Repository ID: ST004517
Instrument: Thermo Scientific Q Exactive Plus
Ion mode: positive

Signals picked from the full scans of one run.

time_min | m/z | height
2.40 | 167.0564 | 8.4e5
2.40 | 100.0722 | 8.1e5
2.42 | 86.0966 | 1.3e6
2.44 | 103.0542 | 3.5e6
2.48 | 408.1974 | 4.4e6
2.48 | 279.1009 | 1.6e6
2.48 | 100.0722 | 1.0e6
2.49 | 114.0914 | 5.0e6
2.49 | 103.0542 | 4.7e6
2.49 | 288.1553 | 6.2e5
2.51 | 215.1392 | 3.3e6
2.51 | 105.0699 | 9.2e5
2.53 | 247.1471 | 6.2e5
2.57 | 98.5120 | 2.8e6
2.58 | 199.1440 | 3.0e6
2.58 | 158.9615 | 8.4e5
2.60 | 243.0976 | 1.5e6
2.60 | 86.0966 | 1.1e6
2.60 | 117.0546 | 6.8e5
2.60 | 265.1547 | 6.7e5
2.62 | 88.0758 | 2.5e6
2.62 | 91.0541 | 1.3e6
2.62 | 265.0794 | 1.1e6
2.63 | 408.1764 | 1.7e6
2.63 | 120.0760 | 1.2e6
2.66 | 107.0491 | 2.5e6
2.66 | 166.0957 | 1.0e6
2.66 | 314.1094 | 9.7e5
2.66 | 120.0866 | 6.0e5
2.67 | 91.0541 | 1.8e6
2.68 | 131.0491 | 4.4e6
2.68 | 149.0598 | 2.7e6
2.68 | 167.0837 | 1.6e6
2.68 | 431.2136 | 7.4e5
2.68 | 121.0781 | 6.5e5
2.70 | 392.1814 | 1.2e6
2.70 | 331.1651 | 1.1e6
2.70 | 528.2663 | 6.7e5
2.70 | 93.0699 | 6.5e5
2.71 | 283.0869 | 7.2e5
2.72 | 219.1340 | 1.3e6
2.76 | 328.1390 | 8.8e5
2.81 | 191.0915 | 1.3e6
2.83 | 254.1600 | 2.3e6
2.92 | 246.1452 | 7.8e5
2.98 | 264.6370 | 1.1e6
2.99 | 203.1393 | 1.6e6
3.01 | 255.6317 | 2.1e6
3.08 | 115.0391 | 1.0e6
3.12 | 311.1240 | 9.1e5
3.17 | 205.0974 | 1.3e6
3.18 | 233.1499 | 3.0e6
3.20 | 272.1607 | 1.6e6
3.20 | 219.1343 | 1.4e6
3.20 | 86.0966 | 1.2e6
3.20 | 143.1181 | 9.7e5
3.20 | 453.1981 | 6.0e5
3.24 | 88.0758 | 2.3e6
3.32 | 276.1499 | 6.3e5
3.33 | 247.1290 | 5.1e6
3.33 | 188.0708 | 8.3e5
3.35 | 243.1341 | 1.2e6
3.36 | 261.1446 | 3.7e6
3.38 | 212.1494 | 1.0e6
3.50 | 209.1021 | 3.4e6
3.50 | 231.0842 | 6.2e5
3.54 | 388.1615 | 1.4e6
3.63 | 118.0862 | 2.6e6
3.63 | 203.1393 | 1.8e6
3.64 | 381.1868 | 6.4e5
3.67 | 189.1234 | 3.0e6
3.69 | 146.1177 | 1.6e6
3.69 | 233.1499 | 1.4e6
3.69 | 100.1121 | 8.5e5
3.75 | 583.2457 | 1.0e6
3.77 | 229.1549 | 5.0e6
3.81 | 105.0699 | 4.1e6
3.82 | 480.2187 | 2.7e6
3.82 | 232.1546 | 1.1e6
3.82 | 443.2025 | 8.4e5
3.82 | 294.1611 | 6.3e5
3.84 | 365.1920 | 1.5e6
3.91 | 261.1447 | 1.8e6
3.94 | 556.1552 | 1.3e6
3.95 | 167.0453 | 3.4e6
4.01 | 452.2240 | 2.1e6
4.05 | 231.1706 | 3.9e6
4.06 | 187.1442 | 2.3e6
4.07 | 224.1495 | 9.8e5
4.09 | 179.0916 | 7.1e5
4.10 | 88.0758 | 2.6e6
4.10 | 284.1971 | 1.3e6
4.14 | 212.6134 | 8.4e5
4.15 | 301.1509 | 4.4e6
4.15 | 339.1553 | 1.9e6
4.17 | 276.1500 | 8.4e5
4.18 | 388.1827 | 1.0e6
4.20 | 386.7136 | 8.4e5
4.21 | 238.1287 | 9.5e5
4.23 | 357.1770 | 6.3e5
4.26 | 284.1972 | 1.6e6
4.27 | 393.2232 | 1.1e6
4.28 | 88.0758 | 2.7e6
4.31 | 318.1660 | 6.3e5
4.32 | 427.2187 | 1.7e6
4.32 | 235.1177 | 3.9e6
4.32 | 86.0965 | 9.4e5
4.34 | 305.1344 | 7.9e5
4.35 | 519.2656 | 6.2e5
4.36 | 245.1497 | 3.8e6
4.38 | 454.1852 | 2.0e6
4.42 | 296.1355 | 9.4e5
4.42 | 274.1398 | 7.6e5
4.43 | 319.1500 | 6.1e5
4.46 | 496.1921 | 2.5e6
4.46 | 226.1132 | 1.0e6
4.46 | 668.2406 | 9.6e5
4.46 | 367.1499 | 6.9e5
4.47 | 261.1312 | 8.9e5
4.47 | 133.0859 | 6.6e5
4.49 | 206.0449 | 7.9e5
4.49 | 332.1814 | 7.8e5
4.51 | 88.0758 | 2.9e6
4.52 | 409.1868 | 3.1e6
4.52 | 146.0600 | 2.1e6
4.52 | 159.0917 | 1.8e6
4.52 | 144.0808 | 1.2e6
4.52 | 130.0650 | 1.1e6
4.52 | 118.0650 | 1.1e6
4.52 | 132.0807 | 9.9e5
4.52 | 206.0949 | 6.7e5
4.53 | 275.1100 | 2.1e6
4.55 | 264.6369 | 8.4e5
4.57 | 116.0706 | 1.5e6
4.57 | 86.0966 | 9.0e5
4.59 | 237.1235 | 9.0e5
4.61 | 391.7050 | 2.5e6
4.63 | 312.1654 | 1.4e6
4.63 | 284.1341 | 1.4e6
4.63 | 289.0896 | 9.6e5
4.64 | 209.1385 | 3.7e6
4.64 | 254.1963 | 2.1e6
4.64 | 316.1967 | 1.3e6
4.64 | 310.6788 | 9.5e5
4.65 | 139.1230 | 2.4e6
4.65 | 122.0965 | 2.0e6
4.65 | 183.1130 | 1.9e6
4.67 | 281.1134 | 2.0e6
4.67 | 255.0977 | 1.2e6
4.68 | 218.1390 | 7.3e5
4.68 | 326.0377 | 7.0e5
4.71 | 314.2075 | 8.5e5
4.71 | 345.2023 | 6.8e5
4.74 | 522.2656 | 4.5e6
4.75 | 295.1291 | 1.5e6
4.77 | 249.1236 | 1.5e6
4.80 | 452.1600 | 1.5e6
4.80 | 367.1503 | 7.4e5
4.81 | 231.1707 | 3.9e6
4.82 | 258.2180 | 1.1e6
4.88 | 190.0500 | 1.6e6
4.89 | 413.1415 | 1.5e6
4.90 | 478.2757 | 4.2e6
4.90 | 242.7945 | 6.6e5
4.91 | 201.1598 | 1.8e6
4.91 | 241.1184 | 6.0e5
4.94 | 540.2548 | 1.9e6
4.95 | 342.2123 | 4.8e6
4.95 | 207.1017 | 4.1e6
4.95 | 279.1440 | 1.9e6
4.95 | 360.1765 | 9.3e5
4.99 | 386.2285 | 8.5e5
4.99 | 426.2348 | 6.4e5
5.00 | 467.1328 | 1.5e6
5.02 | 564.2873 | 3.4e6
5.02 | 295.1654 | 6.9e5
5.04 | 223.1177 | 3.9e6
5.04 | 268.1756 | 1.7e6
5.04 | 240.1443 | 1.2e6
5.04 | 305.1571 | 1.2e6
5.04 | 89.0598 | 6.8e5
5.05 | 452.2238 | 1.7e6
5.08 | 245.2225 | 8.1e5
5.09 | 269.1133 | 1.3e6
5.09 | 387.1761 | 8.1e5
5.11 | 161.1074 | 2.9e6
5.12 | 259.1654 | 1.6e6
5.12 | 478.2394 | 1.5e6
5.13 | 265.1548 | 1.6e6
5.13 | 360.2228 | 1.5e6
5.13 | 319.1365 | 1.1e6
5.15 | 286.1398 | 1.0e6
5.16 | 275.1967 | 9.6e5
5.16 | 293.1602 | 8.8e5
5.17 | 282.1548 | 3.3e6
5.17 | 254.1236 | 2.1e6
5.17 | 248.1395 | 1.8e6
5.21 | 115.0947 | 3.2e6
5.23 | 427.2074 | 6.3e5
5.24 | 328.1602 | 2.1e6
